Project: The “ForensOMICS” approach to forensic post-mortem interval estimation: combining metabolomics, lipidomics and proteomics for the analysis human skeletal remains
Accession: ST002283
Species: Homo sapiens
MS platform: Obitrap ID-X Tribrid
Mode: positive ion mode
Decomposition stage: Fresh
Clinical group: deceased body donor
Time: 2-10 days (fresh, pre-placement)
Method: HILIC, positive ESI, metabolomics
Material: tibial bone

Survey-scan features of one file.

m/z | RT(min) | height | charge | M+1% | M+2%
379.160 | 4.75 | 1.0e5 | - | - | -
644.407 | 4.75 | 8.2e4 | - | - | -
156.076 | 4.75 | 7.7e4 | - | - | -
533.840 | 4.75 | 7.3e4 | - | - | -
309.095 | 4.78 | 1.1e5 | - | - | -
183.076 | 4.79 | 3.8e5 | - | - | -
226.118 | 4.79 | 3.1e5 | 1 | 14 | -
513.887 | 4.79 | 1.8e5 | - | - | -
316.197 | 4.79 | 1.8e5 | - | - | -
119.060 | 4.79 | 1.7e5 | - | - | -
294.124 | 4.79 | 1.6e5 | - | - | -
329.192 | 4.79 | 1.5e5 | - | - | -
113.083 | 4.79 | 1.4e5 | - | - | -
822.069 | 4.79 | 1.3e5 | 2 | 67 | -
287.232 | 4.79 | 1.3e5 | - | - | -
493.983 | 4.79 | 1.3e5 | - | - | -
583.073 | 4.79 | 1.2e5 | 3 | 78 | -
371.192 | 4.79 | 1.2e5 | - | - | -
183.112 | 4.79 | 9.4e4 | - | - | -
155.117 | 4.79 | 8.2e4 | - | - | -
226.068 | 4.80 | 1.2e5 | - | - | -
192.112 | 4.81 | 1.9e5 | - | - | -
494.810 | 4.84 | 2.7e5 | 1 | 22 | -
137.058 | 4.84 | 7.9e4 | - | - | -
295.137 | 4.84 | 7.5e4 | - | - | -
312.154 | 4.85 | 2.8e5 | 1 | 16 | -
442.229 | 4.85 | 1.7e5 | - | - | -
245.160 | 4.85 | 1.7e5 | - | - | -
256.128 | 4.85 | 1.2e5 | - | - | -
145.133 | 4.85 | 1.2e5 | - | - | -
844.083 | 4.85 | 1.0e5 | - | - | -
468.244 | 4.85 | 9.8e4 | - | - | -
553.019 | 4.85 | 8.5e4 | - | - | -
429.245 | 4.85 | 7.4e4 | - | - | -
412.218 | 4.85 | 7.3e4 | - | - | -
311.170 | 4.86 | 2.5e5 | - | - | -
105.065 | 4.86 | 1.0e5 | - | - | -
129.078 | 4.87 | 8.7e4 | - | - | -
153.113 | 4.87 | 8.5e4 | - | - | -
111.055 | 4.87 | 7.3e4 | - | - | -
199.107 | 4.90 | 2.2e5 | - | - | -
241.129 | 4.90 | 1.6e5 | - | - | -
126.054 | 4.92 | 4.4e5 | - | - | -
252.095 | 4.92 | 3.4e5 | - | - | -
471.794 | 4.93 | 1.4e5 | - | - | -
200.102 | 4.93 | 1.0e5 | - | - | -
171.123 | 4.94 | 4.3e5 | - | - | -
228.097 | 4.94 | 4.2e5 | 1 | 10 | -
212.102 | 4.94 | 2.8e5 | 1 | 10 | -
279.169 | 4.94 | 2.1e5 | - | - | -
160.107 | 4.94 | 1.4e5 | - | - | -
330.165 | 4.94 | 1.3e5 | - | - | -
230.113 | 4.94 | 1.2e5 | - | - | -
213.086 | 4.94 | 9.2e4 | - | - | -
313.149 | 4.94 | 8.9e4 | - | - | -
902.124 | 4.94 | 8.7e4 | - | - | -
426.234 | 4.94 | 8.1e4 | - | - | -
290.181 | 4.94 | 8.0e4 | - | - | -
159.157 | 4.94 | 7.6e4 | - | - | -
136.086 | 4.95 | 1.9e5 | - | - | -
245.123 | 4.95 | 1.7e5 | - | - | -
131.081 | 4.95 | 1.7e5 | - | - | -
352.158 | 4.95 | 1.3e5 | - | - | -
139.086 | 4.95 | 1.2e5 | - | - | -
187.107 | 4.95 | 1.1e5 | - | - | -
185.091 | 4.95 | 9.2e4 | - | - | -
330.176 | 4.95 | 8.8e4 | - | - | -
174.123 | 4.95 | 7.8e4 | - | - | -
184.063 | 4.96 | 2.4e5 | - | - | -
269.160 | 4.97 | 7.7e4 | - | - | -
351.163 | 4.98 | 3.4e5 | - | - | -
563.067 | 4.99 | 2.3e5 | - | - | -
339.165 | 4.99 | 2.2e5 | 1 | 13 | -
483.375 | 4.99 | 1.8e5 | - | - | -
580.427 | 4.99 | 1.4e5 | - | - | -
356.192 | 4.99 | 1.2e5 | - | - | -
622.439 | 4.99 | 1.0e5 | - | - | -
223.068 | 4.99 | 8.8e4 | - | - | -
125.070 | 4.99 | 8.6e4 | - | - | -
129.102 | 4.99 | 8.2e4 | - | - | -
387.234 | 4.99 | 8.2e4 | - | - | -
666.129 | 4.99 | 7.7e4 | - | - | -
453.784 | 4.99 | 7.6e4 | - | - | -
609.385 | 4.99 | 7.3e4 | - | - | -
385.171 | 5.00 | 9.8e4 | - | - | -
145.097 | 5.01 | 3.2e5 | - | - | -
143.117 | 5.01 | 2.9e5 | - | - | -
355.208 | 5.01 | 1.6e5 | - | - | -
821.567 | 5.01 | 1.6e5 | - | - | -
285.155 | 5.01 | 1.5e5 | - | - | -
533.716 | 5.01 | 1.5e5 | - | - | -
721.504 | 5.01 | 1.4e5 | 1 | 55 | -
206.092 | 5.01 | 1.3e5 | - | - | -
245.185 | 5.01 | 1.1e5 | - | - | -
180.074 | 5.01 | 1.0e5 | - | - | -
482.260 | 5.01 | 9.2e4 | - | - | -
526.296 | 5.01 | 8.7e4 | - | - | -
378.174 | 5.01 | 7.6e4 | - | - | -
467.801 | 5.01 | 7.2e4 | - | - | -
319.136 | 5.02 | 1.9e5 | - | - | -
342.212 | 5.02 | 9.3e4 | - | - | -
297.155 | 5.05 | 3.0e5 | - | - | -
526.430 | 5.05 | 1.4e5 | - | - | -
328.197 | 5.05 | 1.3e5 | - | - | -
292.126 | 5.05 | 1.3e5 | - | - | -
283.139 | 5.05 | 1.3e5 | - | - | -
141.102 | 5.05 | 1.3e5 | - | - | -
115.086 | 5.05 | 1.2e5 | - | - | -
110.071 | 5.05 | 1.1e5 | - | - | -
152.081 | 5.05 | 9.5e4 | - | - | -
305.156 | 5.05 | 9.5e4 | - | - | -
921.688 | 5.05 | 7.9e4 | - | - | -
179.117 | 5.05 | 7.8e4 | - | - | -
307.137 | 5.06 | 1.4e5 | - | - | -
383.192 | 5.06 | 8.2e4 | - | - | -
456.208 | 5.08 | 2.6e5 | 1 | 25 | -
427.229 | 5.08 | 2.6e5 | - | - | -
449.211 | 5.08 | 1.9e5 | - | - | -
400.218 | 5.08 | 1.2e5 | - | - | -
478.190 | 5.09 | 3.6e5 | 1 | 16 | -
422.200 | 5.09 | 1.2e5 | - | - | -
475.217 | 5.09 | 9.5e4 | 1 | 29 | -
538.297 | 5.09 | 7.5e4 | - | - | -
514.226 | 5.09 | 2.6e5 | 1 | 34 | -
295.065 | 5.10 | 3.3e5 | 1 | 12 | -
173.462 | 5.10 | 1.1e5 | - | - | -
175.001 | 5.10 | 9.3e4 | - | - | -
181.009 | 5.11 | 1.1e5 | - | - | -
611.051 | 5.11 | 8.4e4 | - | - | -
138.042 | 5.12 | 3.2e5 | - | - | -
267.144 | 5.12 | 2.1e5 | 1 | 14 | -
341.181 | 5.12 | 1.9e5 | - | - | -
363.163 | 5.12 | 1.1e5 | - | - | -
185.139 | 5.12 | 8.0e4 | - | - | -
154.097 | 5.12 | 7.8e4 | - | - | -
250.104 | 5.15 | 1.1e5 | - | - | -
325.149 | 5.16 | 1.3e5 | - | - | -
137.053 | 5.16 | 9.0e4 | - | - | -
364.158 | 5.17 | 8.9e4 | - | - | -
611.386 | 5.17 | 7.2e4 | - | - | -
136.048 | 5.18 | 3.3e5 | - | - | -
115.063 | 5.18 | 2.6e5 | - | - | -
289.046 | 5.19 | 7.2e4 | - | - | -
115.063 | 5.20 | 2.2e5 | - | - | -
114.061 | 5.21 | 2.8e5 | - | - | -
114.081 | 5.21 | 9.0e4 | - | - | -
384.198 | 5.22 | 1.9e5 | - | - | -
254.113 | 5.22 | 1.1e5 | - | - | -
112.050 | 5.23 | 1.0e5 | - | - | -
174.123 | 5.24 | 1.9e5 | - | - | -
235.201 | 5.25 | 4.2e5 | 1 | 16 | -
253.129 | 5.25 | 1.8e5 | - | - | -
522.999 | 5.25 | 1.6e5 | - | - | -
141.102 | 5.25 | 1.2e5 | - | - | -
344.192 | 5.25 | 1.2e5 | - | - | -
151.144 | 5.25 | 1.0e5 | - | - | -
112.086 | 5.25 | 8.8e4 | - | - | -
172.107 | 5.25 | 8.6e4 | - | - | -
309.095 | 5.25 | 8.4e4 | - | - | -
666.466 | 5.25 | 7.4e4 | - | - | -
145.097 | 5.28 | 2.6e5 | - | - | -
140.081 | 5.28 | 7.7e4 | - | - | -
226.079 | 5.29 | 1.3e5 | - | - | -
139.086 | 5.29 | 1.3e5 | - | - | -
136.050 | 5.29 | 1.1e5 | - | - | -
596.508 | 5.29 | 1.0e5 | - | - | -
184.107 | 5.29 | 1.0e5 | - | - | -
366.174 | 5.29 | 9.6e4 | - | - | -
289.040 | 5.29 | 9.6e4 | - | - | -
267.058 | 5.29 | 9.2e4 | - | - | -
128.081 | 5.29 | 8.6e4 | - | - | -
524.450 | 5.29 | 8.0e4 | - | - | -
368.192 | 5.29 | 7.8e4 | - | - | -
638.469 | 5.33 | 3.7e5 | - | - | -
214.118 | 5.33 | 3.1e5 | - | - | -
948.716 | 5.33 | 3.0e5 | - | - | -
857.596 | 5.33 | 2.5e5 | - | - | -
690.493 | 5.33 | 2.2e5 | - | - | -
491.373 | 5.33 | 2.1e5 | 1 | 22 | -
684.560 | 5.33 | 1.6e5 | - | - | -
836.587 | 5.33 | 1.6e5 | - | - | -
482.404 | 5.33 | 1.6e5 | 1 | 31 | -
182.128 | 5.33 | 1.5e5 | - | - | -
709.945 | 5.33 | 1.5e5 | - | - | -
127.086 | 5.33 | 1.5e5 | - | - | -
528.404 | 5.33 | 1.5e5 | - | - | -
879.609 | 5.33 | 1.5e5 | - | - | -
712.506 | 5.33 | 1.5e5 | - | - | -
822.069 | 5.33 | 1.5e5 | - | - | -
197.091 | 5.33 | 1.4e5 | - | - | -
705.010 | 5.33 | 1.4e5 | - | - | -
905.694 | 5.33 | 1.4e5 | - | - | -
993.746 | 5.33 | 1.4e5 | - | - | -
687.932 | 5.33 | 1.4e5 | - | - | -
110.060 | 5.33 | 1.4e5 | - | - | -
390.174 | 5.33 | 1.3e5 | - | - | -
700.555 | 5.33 | 1.2e5 | - | - | -
397.171 | 5.33 | 1.2e5 | - | - | -
596.710 | 5.33 | 1.2e5 | - | - | -
349.182 | 5.33 | 1.1e5 | - | - | -
863.533 | 5.33 | 1.1e5 | 2 | 89 | -
616.958 | 5.33 | 1.1e5 | - | - | -
380.192 | 5.33 | 1.0e5 | - | - | -
419.153 | 5.33 | 1.0e5 | - | - | -
721.505 | 5.33 | 1.0e5 | - | - | -
815.074 | 5.33 | 1.0e5 | - | - | -
565.359 | 5.33 | 1.0e5 | - | - | -
593.087 | 5.33 | 9.8e4 | - | - | -
512.414 | 5.33 | 9.7e4 | - | - | -
700.396 | 5.33 | 9.3e4 | - | - | -
690.994 | 5.33 | 8.4e4 | - | - | -
965.714 | 5.33 | 8.4e4 | - | - | -
372.259 | 5.33 | 8.3e4 | - | - | -
393.209 | 5.33 | 8.2e4 | - | - | -
508.993 | 5.33 | 8.1e4 | - | - | -
866.096 | 5.33 | 7.7e4 | - | - | -
640.737 | 5.33 | 7.4e4 | - | - | -
848.513 | 5.33 | 7.4e4 | - | - | -
612.759 | 5.33 | 7.3e4 | - | - | -
236.100 | 5.34 | 8.8e4 | - | - | -
733.516 | 5.37 | 3.9e5 | - | - | -
660.483 | 5.37 | 3.2e5 | - | - | -
777.541 | 5.37 | 2.7e5 | - | - | -
337.147 | 5.37 | 2.7e5 | 1 | 15 | -
687.430 | 5.37 | 1.9e5 | - | - | -
731.958 | 5.37 | 1.3e5 | - | - | -
315.165 | 5.37 | 1.2e5 | - | - | -
749.036 | 5.37 | 1.2e5 | - | - | -
171.076 | 5.37 | 1.2e5 | - | - | -
286.186 | 5.37 | 1.0e5 | - | - | -
622.103 | 5.37 | 9.7e4 | - | - | -
427.229 | 5.37 | 9.5e4 | - | - | -
902.625 | 5.37 | 9.4e4 | - | - | -
841.521 | 5.37 | 9.3e4 | - | - | -
607.762 | 5.37 | 7.8e4 | - | - | -
880.612 | 5.37 | 7.5e4 | - | - | -
247.143 | 5.37 | 2.2e5 | - | - | -
201.134 | 5.37 | 1.9e5 | - | - | -
298.139 | 5.37 | 1.8e5 | 1 | 20 | -
553.723 | 5.37 | 1.1e5 | - | - | -
583.074 | 5.37 | 1.1e5 | - | - | -
843.580 | 5.37 | 1.1e5 | 1 | 42 | -
449.211 | 5.37 | 1.1e5 | - | - | -
252.095 | 5.37 | 8.6e4 | - | - | -
452.394 | 5.37 | 7.5e4 | - | - | -
612.425 | 5.37 | 7.3e4 | - | - | -
121.064 | 5.38 | 2.0e5 | - | - | -
410.203 | 5.39 | 8.3e4 | - | - | -
185.139 | 5.39 | 7.8e4 | - | - | -
198.086 | 5.39 | 7.6e4 | - | - | -
105.113 | 5.40 | 1.7e5 | - | - | -
323.132 | 5.40 | 1.1e5 | - | - | -
378.176 | 5.40 | 1.0e5 | - | - | -
797.997 | 5.41 | 1.3e5 | - | - | -
393.209 | 5.41 | 1.3e5 | - | - | -
567.360 | 5.41 | 1.2e5 | - | - | -
688.433 | 5.41 | 1.0e5 | - | - | -
923.635 | 5.41 | 9.4e4 | - | - | -
226.118 | 5.41 | 9.3e4 | - | - | -
437.235 | 5.41 | 9.0e4 | - | - | -
301.150 | 5.41 | 8.5e4 | - | - | -
497.235 | 5.41 | 7.8e4 | - | - | -
105.103 | 5.42 | 3.1e5 | - | - | -
753.971 | 5.44 | 1.5e5 | - | - | -
453.209 | 5.44 | 8.1e4 | - | - | -
268.103 | 5.45 | 2.1e5 | - | - | -
104.115 | 5.45 | 1.9e5 | - | - | -
104.098 | 5.45 | 1.4e5 | - | - | -
103.808 | 5.47 | 3.3e5 | - | - | -
448.216 | 5.47 | 1.8e5 | - | - | -
876.659 | 5.48 | 3.4e5 | - | - | -
734.519 | 5.48 | 3.0e5 | - | - | -
104.406 | 5.48 | 2.9e5 | - | - | -
964.713 | 5.48 | 2.9e5 | - | - | -
508.325 | 5.48 | 2.9e5 | - | - | -
549.062 | 5.48 | 2.8e5 | - | - | -
342.176 | 5.48 | 2.8e5 | - | - | -
537.674 | 5.48 | 2.8e5 | - | - | -
567.026 | 5.48 | 2.6e5 | - | - | -
104.408 | 5.48 | 2.6e5 | - | - | -
581.700 | 5.48 | 2.6e5 | - | - | -
799.556 | 5.48 | 2.5e5 | - | - | -
863.534 | 5.48 | 2.5e5 | - | - | -
682.996 | 5.48 | 2.5e5 | - | - | -
728.585 | 5.48 | 2.4e5 | - | - | -
103.806 | 5.48 | 2.4e5 | - | - | -
429.245 | 5.48 | 2.2e5 | - | - | -
920.684 | 5.48 | 2.2e5 | - | - | -
880.112 | 5.48 | 2.2e5 | - | - | -
640.534 | 5.48 | 2.0e5 | - | - | -
832.632 | 5.48 | 1.9e5 | - | - | -
660.985 | 5.48 | 1.8e5 | - | - | -
611.388 | 5.48 | 1.8e5 | - | - | -
568.399 | 5.48 | 1.8e5 | - | - | -
607.093 | 5.48 | 1.7e5 | - | - | -
401.261 | 5.48 | 1.6e5 | - | - | -
207.206 | 5.49 | 2.7e5 | - | - | -
426.234 | 5.49 | 2.5e5 | - | - | -
453.784 | 5.50 | 1.5e5 | - | - | -
521.770 | 5.50 | 8.9e4 | - | - | -
836.586 | 5.51 | 1.4e5 | - | - | -
184.985 | 5.52 | 1.3e5 | - | - | -
182.053 | 5.52 | 1.0e5 | - | - | -
338.142 | 5.53 | 1.2e5 | - | - | -
364.158 | 5.54 | 4.2e5 | 1 | 15 | -
325.149 | 5.54 | 1.6e5 | - | - | -
146.081 | 5.54 | 1.4e5 | - | - | -
299.134 | 5.54 | 1.0e5 | - | - | -
965.716 | 5.54 | 9.6e4 | - | - | -
554.057 | 5.54 | 9.2e4 | - | - | -
680.477 | 5.54 | 8.0e4 | - | - | -
627.099 | 5.54 | 7.5e4 | - | - | -
367.197 | 5.55 | 2.0e5 | - | - | -
483.375 | 5.55 | 1.6e5 | - | - | -
297.155 | 5.55 | 1.4e5 | - | - | -
308.121 | 5.55 | 1.3e5 | - | - | -
534.051 | 5.55 | 1.2e5 | 3 | 78 | -
286.223 | 5.55 | 1.1e5 | - | - | -
594.945 | 5.55 | 8.9e4 | - | - | -
583.408 | 5.56 | 7.7e4 | - | - | -
239.063 | 5.58 | 7.7e4 | - | - | -
527.903 | 5.59 | 3.6e5 | - | - | -
309.116 | 5.59 | 3.5e5 | - | - | -
110.071 | 5.59 | 2.8e5 | - | - | -
581.701 | 5.59 | 2.1e5 | - | - | -
822.069 | 5.59 | 1.8e5 | 2 | 65 | -
491.874 | 5.59 | 1.6e5 | - | - | -
226.118 | 5.59 | 1.6e5 | - | - | -
580.428 | 5.59 | 1.6e5 | - | - | -
217.081 | 5.59 | 1.5e5 | - | - | -
270.107 | 5.59 | 1.5e5 | - | - | -
583.074 | 5.59 | 1.2e5 | - | - | -
866.096 | 5.59 | 1.2e5 | - | - | -
690.994 | 5.59 | 1.2e5 | - | - | -
744.581 | 5.59 | 1.1e5 | - | - | -
578.413 | 5.59 | 1.0e5 | - | - | -
171.123 | 5.59 | 1.0e5 | - | - | -
442.229 | 5.59 | 9.2e4 | - | - | -
389.179 | 5.59 | 8.4e4 | - | - | -
514.389 | 5.59 | 7.8e4 | - | - | -
688.433 | 5.59 | 7.3e4 | - | - | -
199.071 | 5.60 | 1.0e5 | - | - | -
124.075 | 5.60 | 8.7e4 | - | - | -
636.778 | 5.60 | 8.5e4 | - | - | -
194.117 | 5.61 | 2.0e5 | - | - | -
835.583 | 5.63 | 2.8e5 | - | - | -
548.392 | 5.63 | 2.4e5 | - | - | -
320.207 | 5.63 | 1.2e5 | - | - | -
464.430 | 5.63 | 8.8e4 | - | - | -
214.118 | 5.64 | 2.0e5 | - | - | -
238.079 | 5.66 | 2.2e5 | - | - | -
227.149 | 5.66 | 1.5e5 | - | - | -
196.144 | 5.68 | 1.5e5 | - | - | -
128.081 | 5.69 | 1.6e5 | - | - | -
275.074 | 5.73 | 1.6e5 | - | - | -
341.181 | 5.73 | 1.4e5 | - | - | -
778.545 | 5.73 | 1.3e5 | - | - | -
413.214 | 5.73 | 1.2e5 | - | - | -
173.462 | 5.73 | 1.0e5 | - | - | -
316.197 | 5.73 | 8.9e4 | - | - | -
125.070 | 5.73 | 8.1e4 | - | - | -
363.163 | 5.73 | 7.5e4 | - | - | -
535.399 | 5.74 | 4.0e5 | - | - | -
755.529 | 5.74 | 4.0e5 | 2 | 94 | -
344.227 | 5.74 | 3.9e5 | 1 | 17 | -
426.245 | 5.74 | 3.8e5 | 1 | 9 | -
513.385 | 5.74 | 3.7e5 | - | - | -
563.067 | 5.74 | 3.2e5 | 3 | 81 | -
731.456 | 5.74 | 3.2e5 | 2 | 57 | -
564.357 | 5.74 | 3.1e5 | 1 | 33 | -
879.609 | 5.74 | 2.9e5 | 2 | 60 | -
144.982 | 5.74 | 2.9e5 | - | - | -
382.208 | 5.74 | 2.8e5 | 1 | 21 | -
778.044 | 5.74 | 2.8e5 | - | - | -
800.056 | 5.74 | 2.8e5 | - | - | -
836.085 | 5.74 | 2.7e5 | 2 | 53 | -
904.690 | 5.74 | 2.7e5 | 1 | 59 | 24
326.377 | 5.74 | 2.7e5 | - | - | -
860.664 | 5.74 | 2.6e5 | 1 | 55 | -
552.685 | 5.74 | 2.5e5 | - | - | -
816.638 | 5.74 | 2.5e5 | 1 | 36 | 17
857.596 | 5.74 | 2.4e5 | 2 | 74 | -
304.299 | 5.74 | 2.4e5 | 1 | 16 | -
413.250 | 5.74 | 2.2e5 | 1 | 15 | -
508.658 | 5.74 | 2.2e5 | - | - | -
992.742 | 5.74 | 2.2e5 | - | - | -
772.612 | 5.74 | 2.2e5 | 1 | 31 | -
753.469 | 5.74 | 2.1e5 | 1 | 54 | -
775.984 | 5.74 | 2.0e5 | - | - | -
607.093 | 5.74 | 2.0e5 | 3 | 95 | -
821.568 | 5.74 | 2.0e5 | - | - | -
578.077 | 5.74 | 2.0e5 | - | - | -
483.375 | 5.74 | 1.9e5 | 2 | 57 | -
652.409 | 5.74 | 1.9e5 | - | - | -
190.118 | 5.74 | 1.9e5 | - | - | -
327.200 | 5.74 | 1.8e5 | - | - | -
526.430 | 5.74 | 1.8e5 | - | - | -
548.726 | 5.74 | 1.8e5 | - | - | -
404.190 | 5.74 | 1.7e5 | - | - | -
901.623 | 5.74 | 1.7e5 | 2 | 97 | -
